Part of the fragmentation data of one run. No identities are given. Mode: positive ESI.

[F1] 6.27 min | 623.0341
623.032 (1000) 201.103 (930) 540.007 (723) 393.972 (369) 331.955 (264)
289.943 (160) 86.096 (143)

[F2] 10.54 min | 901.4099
901.407 (1000) 412.103 (216) 503.131 (116) 440.099 (104) 624.281 (95)
899.411 (60) 711.315 (36)

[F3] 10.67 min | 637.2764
311.258 (1000) 155.010 (336) 98.984 (119) 247.057 (56) 229.048 (54)
619.263 (48) 95.085 (43) 83.085 (40) 173.021 (40)

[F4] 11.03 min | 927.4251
927.422 (1000) 412.103 (218) 503.130 (105) 650.296 (102) 440.100 (87)
485.119 (87) 925.427 (60) 398.088 (37) 737.329 (33) 622.303 (23)
112.076 (20) 199.015 (19)

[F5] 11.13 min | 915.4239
915.422 (1000) 412.104 (237) 503.133 (110) 638.296 (96) 485.120 (96)
440.099 (96) 913.425 (63) 112.075 (22)

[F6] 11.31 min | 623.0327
623.031 (1000) 540.008 (853) 393.970 (526) 455.989 (326) 413.977 (271)
289.944 (234) 331.954 (215) 351.962 (148) 155.011 (132) 291.940 (121)

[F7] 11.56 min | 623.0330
623.032 (1000) 540.006 (807) 393.971 (446) 455.986 (292) 331.955 (265)
155.010 (122)

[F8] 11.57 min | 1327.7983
450.220 (1000) 1327.792 (917) 427.317 (479) 876.528 (331) 278.135 (289)
311.258 (229) 599.401 (172) 385.306 (123) 686.432 (102) 367.296 (100)
469.327 (42)

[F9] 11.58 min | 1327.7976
450.219 (1000) 1327.796 (868) 427.317 (462) 278.134 (306) 876.527 (284)
311.258 (219) 599.401 (172) 385.305 (120) 367.295 (96) 686.431 (92)
858.514 (40)

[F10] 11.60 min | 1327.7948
450.220 (1000) 1327.794 (784) 427.317 (469) 876.527 (304) 278.135 (269)
311.258 (203) 599.401 (197) 385.306 (118) 367.296 (107) 686.435 (99)
260.125 (84) 432.209 (62)

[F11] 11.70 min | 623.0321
623.031 (1000) 540.007 (749) 393.971 (344) 331.954 (304) 455.988 (261)
289.943 (155) 125.991 (151) 269.937 (129)

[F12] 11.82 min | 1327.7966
450.220 (1000) 1327.798 (923) 427.318 (440) 876.529 (334) 278.135 (293)
452.279 (247) 599.402 (170) 311.259 (136) 686.435 (119) 385.308 (106)
367.297 (88) 432.210 (83) 903.550 (74)

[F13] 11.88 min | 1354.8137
450.220 (1000) 452.277 (874) 453.332 (382) 903.545 (354) 278.135 (286)
311.258 (271) 625.417 (187) 434.268 (148) 454.335 (122) 411.322 (112)
393.311 (106) 712.449 (93) 260.124 (88) 432.209 (69)

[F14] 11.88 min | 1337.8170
1337.815 (1000) 434.224 (777) 450.219 (635) 437.337 (416) 886.546 (405)
453.333 (281) 262.140 (199) 609.423 (196) 452.278 (118) 696.454 (85)
112.076 (83) 393.310 (77) 868.536 (49)

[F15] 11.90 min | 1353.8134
450.220 (1000) 1353.810 (782) 453.332 (426) 902.542 (284) 278.135 (271)
625.417 (186) 712.449 (101) 452.277 (100) 411.322 (96) 393.311 (90)
260.124 (74) 432.208 (66) 311.258 (52)

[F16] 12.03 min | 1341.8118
450.219 (1000) 1341.810 (911) 453.333 (342) 278.134 (276) 902.542 (262)
625.418 (139) 712.447 (74) 411.322 (73) 393.312 (69) 890.544 (67)

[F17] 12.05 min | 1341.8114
450.219 (1000) 1341.808 (823) 278.134 (309) 453.332 (294) 902.544 (199)
260.124 (104) 441.333 (103) 625.417 (98) 411.323 (80) 890.542 (77)
432.210 (75) 393.311 (65) 712.447 (62) 613.415 (42)

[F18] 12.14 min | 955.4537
955.454 (1000) 412.104 (245) 503.131 (140) 440.098 (121) 485.121 (108)
678.328 (100) 953.460 (57) 398.088 (46) 765.360 (32) 370.093 (27)
199.017 (19) 112.076 (15)

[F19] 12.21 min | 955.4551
955.453 (1000) 412.104 (279) 503.131 (171) 485.121 (137) 440.098 (117)
678.328 (109) 953.458 (57) 398.089 (48) 650.334 (38) 765.361 (37)
527.130 (18) 426.083 (17) 370.095 (17) 226.037 (16)

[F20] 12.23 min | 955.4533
955.455 (1000) 412.104 (288) 503.131 (167) 485.121 (124) 440.100 (123)
678.329 (111) 953.459 (62) 398.088 (46) 765.357 (38) 650.334 (35)
112.076 (24) 370.094 (20) 199.016 (18) 335.081 (18)

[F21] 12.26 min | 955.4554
955.453 (1000) 412.104 (289) 503.130 (138) 440.099 (122) 485.120 (120)
678.328 (107) 953.456 (65) 398.088 (51) 765.361 (32) 199.017 (25)
370.094 (24) 112.075 (24) 226.035 (15) 457.124 (14)

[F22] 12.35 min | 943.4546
943.454 (1000) 412.103 (211) 503.132 (144) 666.328 (115) 485.121 (114)
440.099 (97) 941.457 (65) 398.089 (57) 112.076 (25) 313.274 (24)
325.274 (18)

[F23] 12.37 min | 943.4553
943.454 (1000) 412.105 (219) 503.131 (115) 666.327 (107) 440.100 (99)
485.120 (97) 941.457 (65) 313.273 (30) 325.274 (23) 112.075 (18)

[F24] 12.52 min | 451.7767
313.274 (1000) 436.281 (131) 282.280 (110) 95.086 (62) 81.070 (46)

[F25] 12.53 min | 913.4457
913.443 (1000) 636.318 (163) 503.131 (131) 485.121 (107) 911.440 (105)
608.323 (101) 723.352 (43) 313.274 (36) 112.076 (33) 454.293 (33)

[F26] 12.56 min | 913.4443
913.442 (1000) 636.318 (168) 503.131 (141) 608.322 (107) 911.440 (102)
339.288 (34) 112.075 (26)

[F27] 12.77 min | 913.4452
913.444 (1000) 636.318 (182) 503.131 (146) 485.121 (121) 608.323 (100)
911.445 (87) 339.290 (60) 723.352 (45) 695.353 (31) 112.076 (18)
454.293 (14)

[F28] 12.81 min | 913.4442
913.443 (1000) 636.318 (190) 503.130 (134) 485.121 (123) 608.323 (110)
911.443 (75) 723.348 (39) 112.076 (25) 339.289 (16) 421.250 (15)

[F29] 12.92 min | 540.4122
540.411 (1000) 175.118 (302) 74.060 (193) 116.070 (142) 224.103 (35)

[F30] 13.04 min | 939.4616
939.458 (1000) 937.450 (172) 503.132 (158) 662.334 (156) 485.120 (121)
634.339 (84) 327.289 (74) 468.307 (48)

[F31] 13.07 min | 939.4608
939.458 (1000) 662.332 (177) 503.131 (146) 937.447 (138) 485.120 (108)
327.289 (104) 634.338 (88) 468.308 (87) 749.365 (46) 112.075 (21)
447.268 (20)

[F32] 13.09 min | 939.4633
939.458 (1000) 662.333 (186) 503.131 (148) 937.452 (130) 485.121 (123)
327.289 (101) 634.338 (98) 468.308 (96) 749.366 (47) 112.075 (16)

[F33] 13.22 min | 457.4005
457.400 (1000) 116.071 (492) 70.065 (173) 83.085 (58) 112.075 (51)

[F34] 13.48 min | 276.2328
149.023 (1000) 276.232 (441) 91.054 (224) 121.028 (45)

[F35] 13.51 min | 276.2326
149.023 (1000) 276.232 (367) 91.054 (189) 121.028 (45)

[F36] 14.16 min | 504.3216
152.057 (1000) 137.046 (608) 254.247 (138)

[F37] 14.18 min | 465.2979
81.033 (1000) 113.035 (507) 335.259 (101)

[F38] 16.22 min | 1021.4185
1019.440 (1000) 155.070 (960) 241.106 (196)

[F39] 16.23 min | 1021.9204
1021.915 (1000) 155.070 (164) 1019.438 (161) 241.107 (35)

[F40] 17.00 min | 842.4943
311.258 (1000) 842.491 (451) 155.010 (149) 237.222 (79) 434.267 (58)

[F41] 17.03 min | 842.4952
311.258 (1000) 842.492 (501) 155.010 (158) 237.222 (72) 434.267 (69)

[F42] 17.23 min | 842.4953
311.258 (1000) 842.490 (479) 155.010 (129) 237.222 (68) 434.267 (48)

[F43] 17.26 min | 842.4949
311.258 (1000) 842.493 (547) 155.011 (178) 237.221 (70) 434.267 (58)

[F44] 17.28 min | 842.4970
311.258 (1000) 842.492 (542) 155.011 (169) 237.222 (67)

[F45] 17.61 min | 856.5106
311.258 (1000) 325.274 (898) 856.508 (862) 155.010 (234) 135.118 (65)
81.071 (53)

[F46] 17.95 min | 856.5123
311.258 (1000) 856.506 (888) 325.275 (750) 155.011 (302) 186.128 (167)
672.423 (114) 237.223 (85) 130.065 (69) 81.070 (42)

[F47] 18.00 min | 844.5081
313.274 (1000) 844.509 (705) 311.259 (367) 155.011 (207) 842.493 (136)
339.291 (72) 109.101 (49)

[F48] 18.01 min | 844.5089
313.274 (1000) 844.508 (681) 311.259 (339) 155.011 (199) 95.086 (49)

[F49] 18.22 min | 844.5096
313.274 (1000) 844.506 (663) 155.011 (216) 311.257 (191) 685.479 (68)

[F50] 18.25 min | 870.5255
339.290 (1000) 870.522 (864) 311.258 (408) 155.010 (253) 109.102 (50)

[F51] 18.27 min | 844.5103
313.275 (1000) 844.507 (623) 155.010 (234) 109.101 (48)

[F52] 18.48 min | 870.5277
339.289 (1000) 870.522 (729) 311.259 (359) 155.011 (230) 95.085 (41)

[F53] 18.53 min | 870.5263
339.289 (1000) 870.521 (750) 311.257 (351) 155.010 (252) 237.221 (80)
95.086 (45)

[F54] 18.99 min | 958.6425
621.310 (1000) 509.186 (337) 279.114 (216) 335.177 (175) 271.206 (167)
223.052 (109) 565.248 (95) 453.124 (90) 215.144 (70) 958.643 (62)

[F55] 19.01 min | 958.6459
621.310 (1000) 509.185 (339) 279.115 (192) 335.177 (178) 271.205 (156)
223.053 (108) 565.248 (99) 453.123 (85) 215.143 (70) 958.642 (68)

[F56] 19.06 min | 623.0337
223.052 (1000) 623.031 (656) 481.425 (648) 540.006 (585) 279.115 (448)
393.971 (289) 565.248 (259) 455.990 (197) 331.953 (182) 271.207 (178)
413.976 (156) 289.943 (123) 335.177 (122) 241.062 (119)

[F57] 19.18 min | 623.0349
481.425 (1000) 540.005 (900) 393.969 (507) 331.955 (351) 223.052 (263)
289.944 (247) 351.962 (247) 95.085 (224)

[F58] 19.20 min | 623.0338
481.426 (1000) 540.006 (897) 393.972 (507) 331.953 (362) 415.973 (289)
95.086 (219) 289.943 (203)

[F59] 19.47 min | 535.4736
535.470 (1000) 95.085 (235) 81.070 (142) 109.101 (87) 71.085 (45)

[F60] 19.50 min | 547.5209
210.185 (1000) 547.518 (283) 227.212 (176) 95.085 (69)

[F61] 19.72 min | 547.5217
210.185 (1000) 547.519 (364) 95.086 (62) 81.070 (46)

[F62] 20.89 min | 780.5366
115.086 (1000) 148.005 (583) 391.294 (309) 70.064 (202)

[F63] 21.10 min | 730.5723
115.087 (1000) 730.571 (570) 351.301 (150) 70.065 (120) 141.065 (53)

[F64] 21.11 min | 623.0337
623.032 (1000) 115.087 (739) 540.005 (604) 393.972 (400) 70.064 (329)
331.954 (216)

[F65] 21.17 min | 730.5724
115.086 (1000) 730.571 (566) 351.300 (107) 70.065 (101) 141.065 (49)

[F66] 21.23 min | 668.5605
115.086 (1000) 668.558 (501) 70.065 (161) 141.066 (53)

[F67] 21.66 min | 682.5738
115.086 (1000) 682.572 (692) 70.065 (151) 141.067 (67) 323.271 (53)

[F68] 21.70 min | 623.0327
115.086 (1000) 623.032 (724) 540.007 (496) 393.969 (308) 455.990 (229)

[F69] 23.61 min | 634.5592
115.086 (1000) 70.065 (221)

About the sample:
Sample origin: Vibrio
MS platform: impact II
Sample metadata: extract: Lyophilized; strain: Of-T6-17; medium: agar
Title: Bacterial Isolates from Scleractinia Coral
